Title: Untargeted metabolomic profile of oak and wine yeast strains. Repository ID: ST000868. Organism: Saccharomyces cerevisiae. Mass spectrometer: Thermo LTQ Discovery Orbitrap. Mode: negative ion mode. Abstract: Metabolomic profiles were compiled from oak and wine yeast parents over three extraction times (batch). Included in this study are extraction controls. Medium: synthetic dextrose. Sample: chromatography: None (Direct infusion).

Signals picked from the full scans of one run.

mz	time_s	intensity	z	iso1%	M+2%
83.014	8	4.1e4	-	-	-
341.270	8	3.8e4	-	-	-
232.884	9	2.5e6	-	-	-
101.025	9	6.5e5	-	-	-
89.025	9	5.9e5	-	-	-
71.014	9	4.0e5	-	-	-
265.148	9	4.0e5	-	-	-
311.169	9	3.3e5	1	18	-
199.171	9	3.1e5	-	-	-
59.014	9	2.4e5	-	-	-
130.088	9	1.9e5	-	-	-
143.047	9	1.7e5	-	-	-
88.041	9	1.4e5	-	-	-
116.072	9	1.4e5	-	-	-
234.879	9	1.1e5	-	-	-
241.012	9	1.0e5	-	-	-
122.025	9	5.2e4	-	-	-
223.029	9	4.5e4	-	-	-
195.927	9	4.4e4	-	-	-
474.912	9	4.3e4	-	-	-
121.030	9	3.9e4	-	-	-
210.089	9	3.8e4	-	-	-
294.039	9	2.4e4	-	-	-
281.249	9	1.4e6	-	-	-
78.959	9	4.5e5	-	-	-
325.185	9	4.1e5	-	-	-
87.009	9	2.3e5	-	-	-
119.035	9	2.0e5	-	-	-
184.986	9	1.2e5	-	-	-
495.043	9	8.4e4	-	-	-
114.057	9	8.2e4	-	-	-
138.981	9	6.9e4	-	-	-
131.036	9	6.5e4	-	-	-
81.954	9	5.0e4	-	-	-
313.239	9	4.7e4	-	-	-
164.072	9	4.7e4	-	-	-
339.993	9	4.1e4	-	-	-
73.030	9	4.0e4	-	-	-
354.831	9	3.9e4	-	-	-
160.008	9	3.6e4	-	-	-
472.782	9	3.4e4	-	-	-
242.221	9	3.3e4	-	-	-
233.883	9	2.9e4	-	-	-
96.961	10	1.7e7	-	-	-
194.937	10	1.0e6	-	-	-
171.140	10	2.8e5	-	-	-
191.020	10	1.3e5	-	-	-
302.534	10	1.2e5	-	-	-
206.938	10	1.1e5	-	-	-
224.948	10	1.1e5	-	-	-
115.041	10	9.1e4	-	-	-
234.883	10	8.3e4	-	-	-
244.014	10	6.3e4	-	-	-
340.204	10	5.2e4	-	-	-
394.946	10	4.1e4	-	-	-
205.036	10	3.8e4	-	-	-
143.036	10	1.7e5	-	-	-
118.051	10	1.1e5	-	-	-
195.894	10	6.7e4	-	-	-
313.045	10	5.7e4	-	-	-
260.026	10	3.8e4	-	-	-
180.060	10	3.5e4	-	-	-
442.000	10	3.4e4	-	-	-
111.009	11	1.1e6	1	4	-
379.069	11	8.6e5	1	10	-
393.085	11	2.4e5	1	15	-
173.010	11	1.0e5	-	-	-
95.014	11	8.6e4	-	-	-
154.999	11	7.3e4	-	-	-
148.992	11	6.0e4	-	-	-
392.089	11	5.7e4	-	-	-
310.013	11	4.3e4	-	-	-
99.009	11	3.6e4	-	-	-
374.817	11	2.7e4	-	-	-
504.729	11	2.7e4	-	-	-
272.056	11	2.7e5	-	-	-
85.030	11	2.1e5	-	-	-
378.073	11	1.9e5	-	-	-
270.840	11	1.7e5	-	-	-
125.025	11	1.7e5	-	-	-
376.945	11	1.7e5	-	-	-
254.866	11	1.2e5	-	-	-
450.903	11	9.9e4	-	-	-
129.020	11	9.7e4	-	-	-
434.929	11	8.9e4	-	-	-
281.969	11	7.0e4	-	-	-
406.764	11	6.8e4	-	-	-
254.959	11	6.3e4	-	-	-
232.903	11	5.3e4	-	-	-
176.936	11	5.1e4	-	-	-
346.056	11	4.7e4	-	-	-
567.120	11	4.6e4	-	-	-
156.927	11	4.2e4	-	-	-
85.011	11	3.3e4	-	-	-
113.025	12	5.5e5	-	-	-
277.024	12	5.2e5	-	-	-
314.980	12	1.6e5	-	-	-
187.025	12	6.1e4	-	-	-
390.790	12	6.0e4	-	-	-
74.025	12	3.3e4	-	-	-
775.463	12	2.9e4	-	-	-
128.036	12	5.1e5	-	-	-
161.046	12	2.4e5	-	-	-
321.064	12	1.0e5	-	-	-
118.981	12	8.7e4	-	-	-
205.053	12	8.2e4	-	-	-
363.111	12	6.0e4	-	-	-
108.997	12	4.9e4	-	-	-
321.100	12	4.5e4	-	-	-
149.046	12	3.5e4	-	-	-
97.030	12	2.2e4	-	-	-
174.078	13	1.0e5	-	-	-
319.925	13	8.4e4	-	-	-
335.080	13	5.5e4	-	-	-
280.986	13	5.4e4	-	-	-
146.046	13	2.2e6	1	4	-
102.056	13	5.6e5	-	-	-
132.031	13	5.2e5	-	-	-
174.089	13	3.8e5	-	-	-
277.034	13	3.4e5	-	-	-
134.917	13	1.6e5	-	-	-
326.110	13	1.1e5	-	-	-
303.952	13	7.2e4	-	-	-
141.018	13	5.7e4	-	-	-
243.040	13	4.8e4	-	-	-
336.962	13	4.4e4	-	-	-
156.067	13	4.3e4	-	-	-
243.045	13	3.1e4	-	-	-
87.046	13	2.4e4	-	-	-
325.126	14	2.7e5	1	15	-
127.052	14	1.5e5	-	-	-
188.057	14	7.8e4	-	-	-
354.153	14	7.6e4	-	-	-
215.033	14	6.9e4	-	-	-
246.067	14	5.1e4	-	-	-
217.013	14	4.8e4	-	-	-
281.979	14	4.2e4	-	-	-
115.004	14	4.0e4	-	-	-
196.958	14	3.4e4	-	-	-
247.064	14	1.8e5	-	-	-
344.033	14	9.6e4	-	-	-
104.036	14	5.8e4	-	-	-
292.822	14	5.3e4	-	-	-
280.995	14	4.0e4	-	-	-
153.017	14	3.8e4	-	-	-
206.947	14	3.2e4	-	-	-
221.013	14	3.2e4	-	-	-
197.103	14	2.5e4	-	-	-
367.106	15	2.1e6	1	12	-
366.109	15	5.1e5	-	-	-
187.042	15	1.2e5	-	-	-
168.028	15	1.1e5	-	-	-
156.991	15	7.7e4	-	-	-
283.030	15	5.5e4	-	-	-
127.021	15	3.6e4	-	-	-
145.062	15	1.7e6	1	5	-
131.083	15	5.9e5	-	-	-
154.063	15	1.6e5	-	-	-
173.094	15	7.1e4	-	-	-
277.074	15	6.3e4	-	-	-
167.044	15	5.4e4	-	-	-
306.088	15	5.3e4	-	-	-
352.936	15	3.9e4	-	-	-
677.498	15	3.4e4	-	-	-
308.796	15	2.9e4	-	-	-
399.820	15	2.9e4	-	-	-
184.002	16	1.9e5	-	-	-
307.085	16	1.8e5	-	-	-
183.018	16	7.7e4	-	-	-
157.032	16	5.9e4	-	-	-
216.125	16	5.1e4	-	-	-
244.893	16	3.8e4	-	-	-
196.955	16	3.4e4	-	-	-
356.900	16	3.4e4	-	-	-
179.057	16	7.7e5	1	6	-
359.120	16	3.9e5	-	-	-
59.014	16	1.4e5	-	-	-
311.146	16	4.6e4	-	-	-
228.920	16	4.5e4	-	-	-
353.168	16	3.8e4	-	-	-
148.992	16	3.5e4	-	-	-
158.971	17	4.8e4	-	-	-
485.780	17	4.5e4	-	-	-
252.887	17	3.5e4	-	-	-
132.086	17	3.3e4	-	-	-
66.085	17	2.9e4	-	-	-
316.579	17	2.4e4	-	-	-
309.029	17	3.0e4	-	-	-
281.108	18	1.5e5	-	-	-
268.860	18	5.5e4	-	-	-
212.045	18	4.1e4	-	-	-
256.855	18	3.8e4	-	-	-
130.034	18	4.3e4	-	-	-
317.161	18	3.8e4	-	-	-
195.898	18	4.3e4	-	-	-
145.099	19	9.8e4	-	-	-
165.079	19	4.2e4	-	-	-
304.849	19	3.4e4	-	-	-
233.087	19	2.9e4	-	-	-
100.986	20	4.2e4	-	-	-
94.981	20	2.3e6	-	-	-
129.026	20	3.3e4	-	-	-
173.105	21	3.2e5	1	7	-
211.061	21	1.3e5	-	-	-
196.963	21	1.1e5	-	-	-
188.903	21	8.1e4	-	-	-
332.999	21	5.1e4	-	-	-
485.774	21	4.5e4	-	-	-
217.110	21	4.2e4	-	-	-
317.026	21	2.9e4	-	-	-
115.017	21	1.7e5	-	-	-
251.098	21	8.4e4	-	-	-
399.835	21	4.3e4	-	-	-
252.961	22	3.1e4	-	-	-
147.068	23	1.2e5	-	-	-
157.064	23	2.3e5	-	-	-
198.906	23	1.2e5	-	-	-
292.859	23	3.4e4	-	-	-
270.849	24	1.2e5	-	-	-
336.818	24	9.1e4	-	-	-
238.860	24	9.1e4	-	-	-
230.950	24	8.2e4	-	-	-
278.852	24	5.5e4	-	-	-
211.914	24	3.9e4	-	-	-
276.854	24	2.1e5	-	-	-
320.844	24	1.4e5	-	-	-
358.800	24	1.1e5	-	-	-
318.901	24	9.0e4	-	-	-
212.912	24	2.5e4	-	-	-
236.862	25	4.3e5	-	-	-
154.916	25	8.8e4	-	-	-
292.828	25	5.5e4	-	-	-
206.912	25	4.2e4	-	-	-
314.839	25	3.8e4	-	-	-
194.034	25	3.5e4	-	-	-
310.872	25	4.5e4	-	-	-
308.199	25	4.4e4	-	-	-
159.007	26	1.7e5	-	-	-
130.034	26	3.2e4	-	-	-
195.882	26	3.1e4	-	-	-
132.997	26	2.7e4	-	-	-
231.039	26	2.3e4	-	-	-
298.865	26	4.1e4	-	-	-
266.881	26	3.7e4	-	-	-
344.824	27	4.2e4	-	-	-
199.171	27	3.3e4	-	-	-
222.886	27	1.2e5	-	-	-
354.832	27	6.7e4	-	-	-
248.870	27	5.8e4	-	-	-
680.363	27	4.2e4	-	-	-
571.694	27	3.3e4	-	-	-
404.826	27	3.1e4	-	-	-
348.826	28	6.7e4	-	-	-
195.900	28	3.6e4	-	-	-
160.950	28	3.0e5	-	-	-
132.937	28	4.3e4	-	-	-
398.792	28	3.6e4	-	-	-
299.260	28	3.2e4	-	-	-
256.874	29	3.5e4	-	-	-
316.732	29	2.3e4	-	-	-
304.926	29	3.3e4	-	-	-
220.982	29	2.7e4	-	-	-
317.025	30	3.6e4	-	-	-
680.335	30	2.8e4	-	-	-
94.981	30	2.8e6	-	-	-
76.970	30	9.3e5	-	-	-
342.826	30	1.9e5	-	-	-
59.050	30	1.2e5	-	-	-
60.993	30	7.0e4	-	-	-
178.060	30	3.9e4	-	-	-
116.960	31	2.5e5	-	-	-
308.928	31	6.2e4	-	-	-
252.962	31	3.3e4	-	-	-
262.878	32	3.6e4	-	-	-
308.837	32	3.9e4	-	-	-
304.870	33	9.7e4	-	-	-
382.818	33	5.3e4	-	-	-
399.853	35	2.8e4	-	-	-
316.540	35	2.6e4	-	-	-
212.911	35	2.6e4	-	-	-
252.886	35	2.5e4	-	-	-
195.896	36	2.9e4	-	-	-
253.218	36	3.0e4	-	-	-
328.850	37	5.3e4	-	-	-
317.026	37	3.7e4	-	-	-
298.865	37	4.1e4	-	-	-
294.868	38	2.8e4	-	-	-
366.845	38	5.4e4	-	-	-
196.905	39	2.7e4	-	-	-
485.781	39	4.7e4	-	-	-
262.878	40	3.3e4	-	-	-
66.085	40	2.5e4	-	-	-
699.525	41	3.9e4	-	-	-
220.981	42	4.6e4	-	-	-
